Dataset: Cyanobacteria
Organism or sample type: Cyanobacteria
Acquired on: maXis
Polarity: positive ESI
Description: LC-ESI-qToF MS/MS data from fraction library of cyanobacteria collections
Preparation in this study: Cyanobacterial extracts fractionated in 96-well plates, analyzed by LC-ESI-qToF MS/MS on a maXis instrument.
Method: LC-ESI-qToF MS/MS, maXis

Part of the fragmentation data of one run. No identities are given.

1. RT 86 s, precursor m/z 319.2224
#m/z	rel. int.
319.2265	6
317.2094	6
259.0013	9
242.9860	6
241.9943	8
240.9854	65
215.0580	6
205.0069	5
198.9951	6
184.9573	8
181.0508	7
180.9830	13
165.0585	5
164.9633	8
162.9728	100
147.9502	8
134.9820	5
116.9696	8

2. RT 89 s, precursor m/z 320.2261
#m/z	rel. int.
280.0693	8
254.9055	8
241.9995	7
240.9878	41
215.0437	8
213.9594	7
198.9938	7
197.1117	7
180.9845	20
178.9604	7
165.9702	8
164.9672	17
162.9738	100
162.8468	8
149.9592	8
148.9616	7
147.9476	7
126.9543	10

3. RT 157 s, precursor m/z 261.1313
#m/z	rel. int.
261.1314	100
252.1321	6
245.1115	5
243.1006	5
241.1774	7
226.9235	6
219.1020	11
201.0255	7
197.9684	5
189.1680	5
185.1141	5
183.0969	6
181.0881	6
181.0131	6
180.9402	8
144.0806	5
130.0856	6
57.9412	6

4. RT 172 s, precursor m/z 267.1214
#m/z	rel. int.
267.1203	100
251.9771	6
249.1116	7
248.1393	8
233.1190	10
209.0805	8
207.0090	6
195.0126	6
194.0855	7
165.1246	6
165.0914	7
164.0115	6
145.0401	6
141.0130	6
123.0821	7
121.1051	6
116.9688	12
111.1182	6

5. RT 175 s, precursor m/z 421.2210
#m/z	rel. int.
421.2204	100
419.2484	8
419.1652	10
405.2819	8
400.6516	8
384.1769	9
363.1809	8
335.1718	8
333.1636	8
313.0960	13
290.1528	9
261.1467	18
253.0619	10
231.0947	8
230.0853	8
179.0636	8
177.1248	7
164.1160	10

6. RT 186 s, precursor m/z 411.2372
#m/z	rel. int.
411.2344	100
379.7151	10
366.2000	11
365.1949	38
331.1682	10
331.0776	11
279.1606	16
265.1640	11
262.1488	26
260.0939	10
253.1122	10
207.1376	10
207.1020	10
193.1243	11
193.0828	11
175.0251	12
123.0819	10
109.0799	10

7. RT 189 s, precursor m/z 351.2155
#m/z	rel. int.
351.2145	100
349.1972	26
324.9972	5
308.2376	4
301.1370	5
273.1440	5
272.1976	5
272.0991	5
269.0611	5
253.0366	5
247.9371	5
247.0510	5
221.0498	5
214.9642	5
179.1009	5
179.0716	5
159.1167	6
147.0773	5

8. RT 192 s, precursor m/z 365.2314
#m/z	rel. int.
365.2307	100
363.1779	9
327.0960	3
325.1301	2
320.8987	2
319.1544	7
308.2308	2
307.0405	3
236.1413	3
235.1514	3
233.0990	2
229.0903	3
225.0118	2
221.1132	3
207.0999	6
205.7569	3
172.0550	3
152.9641	3

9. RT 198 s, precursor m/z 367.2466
#m/z	rel. int.
365.2294	100
365.1926	29
365.1385	24
365.0967	24
303.0849	27
248.1693	28
222.1284	29
217.1086	25
215.0608	23
209.1019	24
189.0860	23
186.9220	22
181.0828	24
154.9792	23
140.9257	24
131.0795	31
119.0878	25
91.0268	22

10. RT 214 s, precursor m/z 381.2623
#m/z	rel. int.
381.2607	100
379.2428	40
378.2311	6
375.2113	5
367.1708	5
339.0821	6
335.2596	5
306.2112	5
305.2577	5
303.1557	6
255.1528	5
236.1444	10
198.1184	5
197.0805	5
196.9045	5
172.0916	5
149.0997	5
137.0986	5

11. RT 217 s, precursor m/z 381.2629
#m/z	rel. int.
381.2602	100
379.2440	10
379.2070	17
363.1735	5
343.1436	5
324.1583	4
315.1879	4
304.0869	5
301.1820	7
276.1819	6
269.0971	5
263.0976	5
262.1945	5
260.2067	4
219.9919	4
218.1920	5
196.1344	4
138.0510	5

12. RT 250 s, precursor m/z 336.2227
#m/z	rel. int.
336.2233	100
308.9931	21
292.2383	22
259.2158	14
258.9883	14
258.9627	15
258.0987	19
257.9848	14
245.0314	15
242.1024	15
218.0950	19
197.9839	14
187.1342	15
180.1440	16
173.0668	17
115.1358	14
101.9505	14
51.9726	15
